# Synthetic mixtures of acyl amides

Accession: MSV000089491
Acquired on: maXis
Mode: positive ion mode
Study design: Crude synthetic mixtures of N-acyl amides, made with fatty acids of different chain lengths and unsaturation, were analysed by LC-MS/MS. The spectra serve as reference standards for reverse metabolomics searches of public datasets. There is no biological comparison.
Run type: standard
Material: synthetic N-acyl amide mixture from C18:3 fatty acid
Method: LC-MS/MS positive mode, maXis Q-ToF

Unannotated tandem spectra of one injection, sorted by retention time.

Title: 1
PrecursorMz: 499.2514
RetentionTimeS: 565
masses: [88.1102, 121.0645, 123.0409, 137.0544, 144.0635, 163.0731, 165.0512, 179.0685, 181.0840, 193.0828, 197.0776, 198.0765, 207.0978, 209.0715, 211.0948, 215.1759, 237.1101, 251.1266, 253.1425, 255.1213, 295.1180, 295.1544, 313.1680, 323.1424, 325.1594, 369.2022, 497.2440, 499.2563]
heights: [21, 47, 100, 26, 17, 24, 36, 30, 85, 25, 29, 20, 20, 31, 23, 27, 47, 67, 19, 19, 19, 27, 17, 18, 25, 19, 18, 27]

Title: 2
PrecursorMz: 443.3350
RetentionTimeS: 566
masses: [123.0425, 144.0808, 164.0796, 177.0905, 179.0645, 181.0890, 193.0844, 223.0975, 237.1123, 255.1260, 261.1299, 279.1184, 441.3171, 443.3346]
heights: [6, 3, 2, 4, 3, 5, 4, 4, 7, 4, 2, 3, 3, 100]

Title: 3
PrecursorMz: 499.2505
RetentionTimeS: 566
masses: [123.0411, 137.0626, 138.0637, 139.0722, 153.0960, 163.0751, 177.0899, 179.1072, 181.0847, 195.0968, 197.0796, 207.1018, 209.0734, 215.1785, 221.1129, 237.1111, 251.1285, 251.1596, 253.1064, 255.1219, 279.1231, 295.1507, 309.1669, 362.3049, 367.1731, 497.2711]
heights: [100, 26, 23, 22, 20, 26, 29, 36, 47, 32, 33, 22, 34, 39, 19, 48, 24, 26, 27, 41, 28, 31, 38, 22, 35, 47]

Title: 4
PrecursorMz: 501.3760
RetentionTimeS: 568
masses: [88.1122, 91.0547, 119.0867, 121.0614, 121.1037, 123.0425, 135.0808, 137.0587, 145.0989, 151.0708, 177.0869, 179.0739, 181.0814, 195.0959, 215.1800, 237.1118, 250.2155, 251.0938, 251.1228, 255.1203, 257.1919, 279.1221, 297.0990, 445.3308, 485.3465, 485.4009, 499.3715, 501.3769]
heights: [3, 3, 2, 5, 2, 6, 2, 4, 3, 2, 3, 2, 4, 3, 6, 4, 3, 2, 3, 3, 3, 2, 2, 2, 2, 2, 4, 100]

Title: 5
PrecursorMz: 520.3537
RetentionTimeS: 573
masses: [165.0887, 197.0791, 271.1180, 275.1975, 288.1938, 289.2028, 295.1507, 318.2407, 347.1797, 358.2706, 359.2796, 384.2870, 385.2905, 386.2993, 484.3753, 485.3788, 517.3707, 518.3747, 520.3536]
heights: [4, 7, 5, 4, 31, 8, 5, 6, 6, 10, 4, 100, 29, 5, 64, 23, 59, 42, 12]

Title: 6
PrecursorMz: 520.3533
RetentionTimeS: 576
masses: [123.0405, 133.0989, 193.0830, 207.0985, 223.0950, 232.1688, 237.1111, 248.1601, 288.1932, 291.1562, 307.1494, 318.2409, 344.2600, 345.2594, 349.1617, 358.2664, 384.2866, 385.2887, 386.2940, 391.2096, 405.2306, 445.3676, 484.3779, 485.3782, 486.4104, 517.3718, 518.3742, 520.3496]
heights: [13, 4, 6, 7, 5, 6, 8, 4, 10, 4, 5, 6, 5, 4, 4, 8, 88, 17, 5, 4, 5, 5, 76, 27, 5, 100, 39, 11]

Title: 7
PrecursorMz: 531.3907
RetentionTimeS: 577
masses: [83.0484, 99.0779, 101.0582, 111.0443, 119.0845, 121.0625, 123.0411, 123.0789, 137.0574, 179.0701, 179.1050, 181.0854, 195.0973, 197.0799, 211.0924, 223.0861, 251.1242, 253.1017, 255.1205, 271.1134, 283.1214, 473.3711, 475.4081, 529.3719, 529.4257, 531.3869]
heights: [1, 1, 3, 2, 1, 2, 7, 1, 2, 2, 2, 2, 1, 3, 2, 2, 2, 2, 2, 2, 1, 2, 2, 3, 5, 100]

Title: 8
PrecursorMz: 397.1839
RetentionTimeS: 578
masses: [79.0561, 93.0688, 109.1001, 113.0590, 121.0633, 123.0427, 153.0524, 173.1309, 177.0881, 207.0995, 209.0796, 223.0949, 251.1292, 267.1225, 307.1171, 307.1505, 335.1868, 395.1627, 395.2058, 397.1861]
heights: [28, 33, 45, 24, 26, 52, 36, 33, 28, 32, 100, 69, 29, 42, 23, 37, 29, 31, 48, 47]

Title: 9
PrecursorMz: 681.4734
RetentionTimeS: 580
masses: [532.3969, 645.4964, 646.5000, 647.5038, 678.4742, 679.4808, 681.4752]
heights: [5, 100, 49, 9, 5, 6, 17]

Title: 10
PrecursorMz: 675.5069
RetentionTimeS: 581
masses: [181.0815, 237.1100, 369.2885, 370.2725, 371.2793, 398.2664, 415.2937, 416.2946, 673.4916, 673.5350, 675.5065]
heights: [1, 1, 10, 4, 1, 1, 8, 2, 1, 1, 100]

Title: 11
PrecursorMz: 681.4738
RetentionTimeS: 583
masses: [645.4958, 646.4988, 647.5005, 678.5088, 681.4732]
heights: [100, 44, 10, 8, 33]

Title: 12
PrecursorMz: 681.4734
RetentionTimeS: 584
masses: [123.0424, 257.1893, 402.3001, 425.3147, 645.4975, 646.5006, 647.5050, 678.4861, 679.4778, 681.4731]
heights: [5, 5, 4, 6, 100, 39, 10, 9, 4, 34]

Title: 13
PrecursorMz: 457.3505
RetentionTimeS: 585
masses: [91.0558, 115.0786, 121.0640, 123.0398, 137.0585, 139.0740, 179.0689, 181.0836, 183.0605, 193.0866, 195.1005, 197.0764, 207.1014, 209.0779, 221.1183, 223.0957, 235.0506, 237.1143, 255.1181, 267.1222, 291.1140, 325.1635, 347.1785, 348.1813, 455.1809, 455.2361, 455.3323, 457.3512]
heights: [3, 3, 3, 5, 8, 3, 3, 5, 2, 3, 3, 2, 3, 4, 2, 4, 7, 4, 5, 2, 13, 3, 13, 3, 2, 3, 4, 100]

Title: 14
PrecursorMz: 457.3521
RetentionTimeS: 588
masses: [121.0647, 123.0435, 137.0547, 181.0813, 193.0819, 195.1022, 197.0757, 209.0773, 211.0927, 223.0953, 237.1070, 255.1212, 261.1328, 267.1167, 269.1408, 295.1506, 325.1619, 329.1613, 455.2265, 455.3316, 457.3506]
heights: [4, 6, 3, 7, 4, 2, 3, 5, 3, 2, 2, 2, 2, 2, 3, 2, 2, 2, 2, 3, 100]

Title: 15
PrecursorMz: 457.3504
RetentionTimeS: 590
masses: [121.0625, 123.0413, 136.0508, 137.0617, 144.0797, 163.0717, 165.0882, 179.1057, 181.0865, 183.0654, 195.1021, 197.0800, 209.0770, 223.0955, 235.1292, 261.1302, 267.1219, 269.1388, 295.1561, 325.1689, 329.1612, 330.2979, 367.2133, 455.2835, 455.3301, 457.3505]
heights: [3, 12, 2, 3, 2, 2, 2, 3, 3, 3, 2, 4, 5, 3, 3, 3, 4, 2, 2, 2, 2, 2, 2, 3, 3, 100]

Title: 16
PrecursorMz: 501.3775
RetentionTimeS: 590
masses: [123.0421, 124.0502, 137.0564, 144.0785, 179.1064, 181.0841, 193.0875, 195.0992, 197.0810, 209.0780, 223.0901, 233.1134, 235.1364, 237.1079, 255.1224, 295.1122, 305.1555, 373.2934, 499.3551, 501.3756]
heights: [8, 2, 3, 2, 2, 5, 2, 5, 4, 3, 3, 2, 2, 4, 2, 2, 3, 2, 3, 100]

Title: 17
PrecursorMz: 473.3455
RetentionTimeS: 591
masses: [123.0402, 137.0549, 144.0776, 179.0665, 181.0846, 197.0744, 209.0815, 221.1185, 223.0932, 255.1181, 267.1227, 311.1466, 471.2510, 471.3006, 471.3384, 473.3442]
heights: [4, 2, 2, 3, 4, 2, 5, 3, 2, 3, 2, 3, 3, 2, 3, 100]

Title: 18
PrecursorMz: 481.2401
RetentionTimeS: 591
masses: [123.0407, 137.0564, 138.0607, 139.0764, 163.0747, 165.0547, 179.0676, 179.1034, 181.0844, 193.0815, 207.0581, 207.0986, 209.0765, 221.1146, 235.0959, 237.1105, 249.1127, 251.0863, 251.1257, 253.1429, 259.1209, 283.1108, 293.1367, 293.1725, 307.1544, 365.1985, 437.3600, 479.2597]
heights: [100, 39, 19, 21, 20, 20, 42, 34, 31, 38, 19, 21, 39, 29, 23, 51, 21, 28, 41, 20, 20, 19, 38, 40, 24, 29, 66, 58]

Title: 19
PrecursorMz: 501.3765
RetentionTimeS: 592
masses: [83.0490, 97.0678, 121.0605, 123.0431, 123.0819, 137.0565, 179.0679, 181.0821, 183.0648, 193.0831, 195.0982, 197.0792, 209.0814, 219.1030, 223.0930, 251.1230, 253.1098, 255.1181, 311.1497, 329.1621, 369.1959, 499.2531, 501.3754]
heights: [2, 2, 2, 6, 2, 3, 2, 5, 2, 2, 5, 6, 2, 2, 2, 2, 3, 4, 2, 2, 2, 2, 100]

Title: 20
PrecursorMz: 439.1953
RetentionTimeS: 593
masses: [121.0632, 123.0415, 137.0575, 144.0798, 149.1334, 153.0581, 163.0734, 169.0475, 179.0693, 179.1048, 181.0825, 193.0823, 197.0801, 205.0823, 209.0795, 223.0983, 235.0963, 235.1330, 237.1097, 249.1093, 251.0932, 251.1275, 265.1017, 267.1210, 295.1571, 307.1181, 351.2188, 437.2268]
heights: [56, 52, 60, 22, 23, 28, 35, 31, 47, 26, 40, 39, 39, 26, 100, 20, 22, 53, 53, 35, 32, 51, 26, 46, 24, 20, 26, 57]

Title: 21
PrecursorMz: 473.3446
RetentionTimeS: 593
masses: [123.0388, 123.0803, 137.0612, 144.0820, 165.0452, 179.0681, 181.0870, 193.0803, 195.1013, 197.0793, 209.0791, 223.0861, 251.1234, 267.1230, 327.1808, 471.2024, 471.3205, 471.3714, 473.3435]
heights: [7, 2, 4, 3, 2, 3, 2, 2, 3, 2, 3, 2, 2, 3, 3, 2, 3, 3, 100]

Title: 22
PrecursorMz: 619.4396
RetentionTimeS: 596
masses: [123.0414, 164.0792, 165.0510, 193.0818, 207.0978, 223.1009, 279.1549, 313.1628, 323.1392, 323.1872, 329.1648, 337.1624, 351.2195, 391.9752, 393.9695, 413.9773, 415.9753, 455.9914, 475.9969, 477.9907, 540.0049, 558.0109, 559.4750, 616.4885, 617.3186, 617.4293, 617.4848, 619.4388]
heights: [9, 2, 3, 3, 3, 3, 3, 3, 3, 3, 3, 3, 2, 3, 3, 3, 3, 4, 6, 7, 19, 5, 2, 2, 2, 6, 10, 100]

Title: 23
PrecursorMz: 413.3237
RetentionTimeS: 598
masses: [93.0693, 121.0619, 123.0406, 177.0910, 179.0651, 181.0835, 183.0628, 195.1004, 209.0783, 221.1155, 223.0939, 255.1179, 411.2079, 411.2927, 413.3250]
heights: [4, 3, 14, 3, 3, 5, 3, 3, 9, 3, 10, 3, 7, 4, 100]

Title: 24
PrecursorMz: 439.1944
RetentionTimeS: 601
masses: [123.0430, 137.0562, 163.0710, 165.0510, 177.0867, 179.0674, 179.1028, 181.0828, 192.0870, 197.0757, 207.0977, 209.0776, 235.1319, 237.1112, 251.0900, 251.1295, 255.1202, 267.1208, 281.1316, 293.1342, 295.1564, 307.1516, 311.1446, 323.1465, 339.1381, 353.1959, 379.1659, 437.2398]
heights: [95, 61, 38, 46, 27, 30, 34, 100, 27, 26, 23, 46, 52, 34, 38, 74, 55, 49, 26, 25, 27, 37, 40, 29, 32, 43, 24, 95]

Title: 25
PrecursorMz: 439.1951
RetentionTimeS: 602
masses: [111.0813, 121.0606, 123.0416, 137.0573, 138.0633, 163.0742, 165.0555, 177.0859, 179.1051, 181.0858, 191.0675, 193.0826, 195.0987, 207.1019, 209.0769, 221.1133, 225.0728, 237.1100, 251.1259, 253.1117, 263.1246, 277.1390, 279.1202, 307.1561, 309.1335, 379.1800, 437.2176, 437.2528]
heights: [19, 27, 100, 32, 26, 21, 21, 36, 26, 34, 19, 18, 26, 23, 34, 32, 25, 69, 39, 28, 30, 18, 27, 24, 23, 20, 49, 32]

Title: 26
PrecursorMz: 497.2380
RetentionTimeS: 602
masses: [121.0616, 123.0417, 137.0573, 163.0733, 164.0783, 165.0918, 177.0910, 181.0837, 193.0820, 195.0970, 197.0778, 209.0787, 221.1141, 235.0934, 235.1313, 237.1100, 239.0865, 251.1253, 253.1032, 255.1175, 295.1490, 307.1122, 307.1561, 309.1696, 311.1508, 407.2414, 494.5703, 495.2589]
heights: [23, 100, 75, 36, 24, 25, 22, 40, 44, 32, 46, 43, 26, 39, 33, 30, 35, 37, 38, 23, 26, 22, 27, 38, 23, 23, 28, 36]

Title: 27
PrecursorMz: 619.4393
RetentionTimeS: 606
masses: [123.0424, 123.1165, 181.0838, 193.0798, 197.0746, 209.0805, 221.1137, 223.0997, 237.1162, 255.1219, 275.2021, 277.1435, 317.2454, 323.1487, 331.9586, 351.1769, 403.3136, 477.9908, 540.0032, 557.4654, 558.0125, 616.4293, 617.3358, 617.3995, 617.4355, 617.4731, 617.5074, 619.4388]
heights: [3, 2, 2, 3, 2, 2, 2, 3, 2, 2, 2, 3, 2, 3, 2, 2, 2, 4, 9, 2, 4, 2, 2, 2, 3, 2, 3, 100]

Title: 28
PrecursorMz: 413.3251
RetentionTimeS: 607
masses: [123.0408, 123.0795, 179.0678, 181.0843, 193.0856, 195.1014, 197.0774, 209.0761, 211.0928, 223.0953, 253.1051, 255.1158, 265.1075, 268.1282, 411.2002, 411.2347, 413.3253]
heights: [11, 4, 4, 4, 4, 4, 2, 5, 3, 3, 3, 4, 2, 2, 3, 3, 100]

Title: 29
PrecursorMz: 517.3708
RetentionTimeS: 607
masses: [123.0399, 137.0564, 165.0510, 179.1026, 181.0826, 182.0853, 193.0861, 195.0953, 197.0807, 237.1136, 253.1043, 265.1425, 283.1011, 311.1484, 459.3474, 515.3002, 515.3541, 515.4060, 515.4423, 517.3704]
heights: [8, 3, 2, 1, 4, 1, 3, 2, 4, 3, 2, 1, 1, 2, 2, 2, 3, 4, 11, 100]

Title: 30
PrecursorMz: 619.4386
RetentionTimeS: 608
masses: [123.0423, 137.0587, 181.0860, 193.0811, 197.0807, 209.0791, 251.1254, 253.1063, 267.1192, 277.1433, 293.1353, 305.1316, 307.1502, 311.1518, 329.1544, 341.1585, 365.1964, 393.9724, 411.2036, 455.9887, 477.9855, 540.0026, 557.4080, 558.0170, 617.4190, 617.4764, 617.5161, 619.4382]
heights: [4, 2, 2, 2, 2, 4, 2, 3, 2, 2, 2, 2, 2, 3, 3, 2, 2, 3, 2, 3, 2, 11, 2, 5, 4, 5, 4, 100]

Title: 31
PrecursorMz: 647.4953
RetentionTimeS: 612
masses: [123.0407, 181.0849, 209.0790, 232.1653, 259.1939, 297.1835, 332.2955, 333.2990, 349.3229, 350.3237, 369.2985, 609.5420, 610.5363, 644.5123, 644.6127, 645.4005, 645.5063, 647.4991]
heights: [5, 8, 6, 5, 4, 5, 67, 18, 100, 23, 8, 15, 9, 5, 6, 4, 18, 26]

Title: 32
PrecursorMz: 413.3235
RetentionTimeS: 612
masses: [123.0396, 123.0885, 179.0677, 197.0822, 209.0797, 223.0958, 237.1119, 255.1233, 265.1040, 411.3163, 413.3235]
heights: [9, 2, 3, 2, 11, 5, 3, 3, 2, 2, 100]

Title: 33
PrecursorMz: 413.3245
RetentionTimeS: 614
masses: [121.0626, 121.1028, 123.0432, 137.0561, 139.0764, 183.0588, 197.0772, 209.0806, 223.0973, 238.1125, 265.1035, 267.1218, 411.1945, 413.3237]
heights: [5, 3, 11, 6, 3, 5, 5, 3, 4, 5, 4, 3, 6, 100]

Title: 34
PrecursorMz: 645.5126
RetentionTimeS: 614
masses: [123.0416, 137.0566, 177.0887, 179.0694, 195.1031, 209.0791, 237.1059, 255.1171, 325.1664, 329.1584, 332.2967, 333.2984, 347.2236, 349.3232, 350.3244, 369.1877, 385.2982, 515.4440, 576.4100, 587.4987, 609.5372, 610.5419, 642.5139, 643.3289, 643.4865, 643.5149, 643.6129, 645.5125]
heights: [18, 8, 7, 9, 7, 12, 7, 5, 8, 7, 56, 19, 6, 100, 23, 5, 7, 5, 5, 6, 13, 8, 6, 7, 17, 17, 16, 22]

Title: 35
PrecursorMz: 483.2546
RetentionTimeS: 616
masses: [121.0626, 123.0428, 137.0579, 164.0796, 177.0893, 179.0669, 179.1042, 181.0838, 183.0644, 193.0811, 195.0965, 197.0780, 209.0791, 221.1171, 223.0924, 237.1101, 239.1245, 251.0845, 251.1274, 267.1237, 293.0986, 293.1339, 293.1736, 295.1526, 325.1647, 481.2008, 481.2633, 481.3123]
heights: [24, 85, 56, 34, 44, 47, 33, 26, 41, 29, 24, 29, 51, 34, 54, 100, 20, 20, 22, 31, 24, 48, 28, 32, 32, 20, 73, 24]

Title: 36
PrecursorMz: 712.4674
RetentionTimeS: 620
masses: [121.0636, 123.0420, 137.0580, 191.1078, 195.1004, 196.1690, 209.0803, 211.0953, 223.0929, 251.1273, 272.2011, 279.2158, 376.2839, 396.2524, 398.2673, 399.2708, 676.4914, 677.4938, 678.5012, 679.5031, 709.4857, 712.4658]
heights: [4, 7, 6, 4, 5, 5, 7, 5, 4, 4, 5, 4, 6, 9, 49, 11, 91, 49, 11, 4, 4, 100]

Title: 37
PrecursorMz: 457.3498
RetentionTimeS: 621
masses: [121.0605, 123.0412, 137.0553, 138.0661, 139.0745, 163.0799, 165.0525, 179.0664, 181.0840, 183.0589, 185.0703, 193.0848, 195.0988, 197.0804, 209.0791, 223.0958, 225.0750, 225.1058, 237.1108, 253.1411, 255.1225, 261.1341, 265.1074, 267.1190, 269.1340, 327.1458, 455.2099, 457.3509]
heights: [3, 10, 6, 2, 2, 1, 2, 2, 6, 2, 2, 1, 2, 5, 4, 3, 2, 2, 4, 2, 2, 2, 1, 2, 2, 2, 2, 100]

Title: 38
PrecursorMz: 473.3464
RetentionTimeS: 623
masses: [109.0650, 123.0405, 137.0575, 179.0726, 181.0804, 193.0806, 197.0808, 207.0652, 209.0800, 237.1080, 249.1135, 255.1182, 275.1131, 305.1580, 311.1451, 325.1400, 415.1954, 471.3256, 473.3465]
heights: [1, 5, 1, 2, 1, 1, 3, 1, 3, 2, 2, 2, 2, 2, 1, 1, 1, 3, 100]

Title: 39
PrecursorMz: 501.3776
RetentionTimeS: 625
masses: [123.0443, 124.0455, 137.0562, 144.0821, 165.0528, 179.0685, 179.1039, 181.0811, 183.0692, 193.0869, 195.0998, 197.0802, 209.0778, 223.0945, 235.1280, 237.1071, 237.1464, 239.0964, 255.1200, 267.1207, 295.1532, 309.1706, 311.1452, 327.1458, 443.3340, 499.2544, 499.3696, 501.3768]
heights: [3, 2, 2, 1, 1, 2, 2, 5, 1, 3, 3, 3, 3, 3, 2, 2, 1, 1, 4, 2, 2, 1, 1, 1, 1, 2, 2, 100]

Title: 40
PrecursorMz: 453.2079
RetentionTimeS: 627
masses: [121.0628, 123.0415, 137.0569, 139.0370, 163.0711, 179.0685, 182.0867, 193.0843, 195.0985, 197.0751, 209.0800, 223.0948, 235.1295, 237.1108, 251.0889, 251.1247, 255.1210, 263.1244, 267.1181, 279.1599, 291.1535, 293.1388, 323.1415, 325.1643, 393.2297, 450.2034, 451.2293, 451.2982]
heights: [41, 93, 50, 35, 27, 29, 27, 37, 40, 37, 100, 40, 32, 56, 26, 51, 33, 29, 48, 32, 26, 35, 32, 32, 27, 26, 81, 37]

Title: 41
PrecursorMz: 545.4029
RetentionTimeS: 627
masses: [123.0409, 137.0545, 177.0935, 179.0676, 181.0819, 193.0854, 195.0999, 209.0799, 211.0932, 225.0775, 237.1033, 251.1261, 253.1445, 255.1219, 271.1118, 279.1165, 283.1172, 295.1481, 297.1278, 311.1532, 339.1740, 357.1623, 543.3976, 543.4393, 545.4026]
heights: [6, 2, 2, 3, 3, 1, 3, 4, 2, 2, 2, 2, 1, 2, 2, 2, 2, 1, 1, 1, 1, 2, 2, 4, 100]

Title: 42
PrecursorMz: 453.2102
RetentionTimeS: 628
masses: [121.0643, 123.0415, 137.0568, 151.0354, 164.0779, 179.0663, 181.0826, 193.0827, 197.0785, 205.0831, 207.0942, 209.0810, 221.1152, 223.0914, 235.1299, 237.1098, 249.1104, 265.1456, 267.1213, 279.1566, 295.1166, 295.1502, 325.1611, 450.2300, 451.1621, 451.2284, 451.2697, 453.2036]
heights: [53, 89, 34, 34, 42, 41, 75, 78, 53, 47, 43, 67, 60, 100, 47, 53, 42, 42, 65, 38, 35, 39, 38, 32, 33, 74, 35, 58]

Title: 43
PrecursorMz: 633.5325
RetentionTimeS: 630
masses: [123.0412, 125.0204, 153.0552, 163.0734, 177.0897, 179.0667, 181.0871, 193.0843, 195.0648, 195.0959, 197.0784, 211.0932, 221.1177, 251.1250, 255.1255, 269.1325, 295.1505, 323.1937, 329.1581, 345.1640, 347.1516, 365.1944, 571.5085, 575.4373, 601.4102, 631.4268, 631.5151, 633.5330]
heights: [1, 1, 1, 1, 1, 1, 1, 1, 1, 1, 1, 1, 1, 2, 1, 1, 1, 1, 2, 1, 1, 1, 1, 1, 1, 1, 4, 100]

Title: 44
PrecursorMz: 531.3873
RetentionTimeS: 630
masses: [121.0604, 123.0419, 209.0763, 529.4592, 531.3864]
heights: [2, 3, 2, 37, 100]

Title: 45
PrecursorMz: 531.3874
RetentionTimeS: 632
masses: [123.0408, 137.0581, 165.0518, 177.0907, 179.0633, 181.0828, 193.0842, 195.0978, 197.0745, 209.0797, 211.0940, 223.0967, 237.1149, 238.1222, 255.1201, 268.1218, 271.1231, 293.1415, 295.1515, 311.1495, 473.3191, 528.4451, 529.2441, 529.3691, 529.4582, 531.3870]
heights: [2, 1, 1, 1, 1, 2, 2, 2, 2, 1, 1, 1, 1, 1, 2, 1, 1, 1, 1, 1, 1, 1, 1, 2, 17, 100]

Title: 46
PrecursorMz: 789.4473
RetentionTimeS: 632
masses: [144.0798, 257.1900, 417.2899, 439.2722, 440.2749, 441.2844, 457.2794, 475.2513, 477.2463, 673.5051, 717.4982, 718.4982, 719.5065, 753.4744, 754.4716, 755.4728]
heights: [12, 5, 8, 100, 25, 5, 6, 15, 5, 5, 41, 18, 6, 13, 5, 5]

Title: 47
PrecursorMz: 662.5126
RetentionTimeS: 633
masses: [384.2874, 385.2911, 662.5123]
heights: [100, 24, 95]

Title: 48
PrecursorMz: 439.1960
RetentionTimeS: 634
masses: [123.0406, 123.0800, 137.0580, 138.0621, 139.0733, 165.0541, 177.0937, 179.0679, 181.0824, 193.0854, 195.0629, 195.1028, 197.0817, 209.0790, 221.1126, 223.0963, 235.1318, 237.1089, 251.0906, 251.1272, 267.1214, 293.1335, 295.1490, 323.1470, 349.1906, 351.1745, 437.2101, 437.2432]
heights: [100, 28, 40, 25, 26, 26, 41, 35, 26, 32, 25, 35, 33, 73, 28, 51, 29, 53, 23, 52, 48, 37, 53, 25, 38, 23, 36, 37]

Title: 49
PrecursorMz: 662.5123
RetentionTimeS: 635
masses: [384.2872, 385.2905, 662.5120]
heights: [100, 31, 93]

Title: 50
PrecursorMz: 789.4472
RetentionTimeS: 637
masses: [144.0797, 417.2907, 439.2709, 440.2752, 441.2780, 457.2827, 475.2446, 717.4947, 718.4976, 753.4709, 754.4692, 755.4695]
heights: [16, 9, 100, 27, 7, 9, 5, 42, 19, 13, 6, 5]

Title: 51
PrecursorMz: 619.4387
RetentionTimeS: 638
masses: [123.0413, 124.0852, 137.0569, 181.0842, 195.0997, 197.0792, 209.0774, 255.1239, 267.1171, 271.1136, 277.1425, 295.1500, 305.1385, 311.1440, 313.1603, 329.1566, 330.1648, 455.9872, 477.9940, 540.0069, 558.0184, 563.3275, 616.4192, 616.5255, 617.3200, 617.4221, 617.5291, 619.4374]
heights: [2, 1, 2, 2, 2, 2, 2, 1, 1, 1, 1, 2, 1, 1, 2, 3, 2, 1, 2, 4, 2, 1, 1, 2, 1, 3, 2, 100]
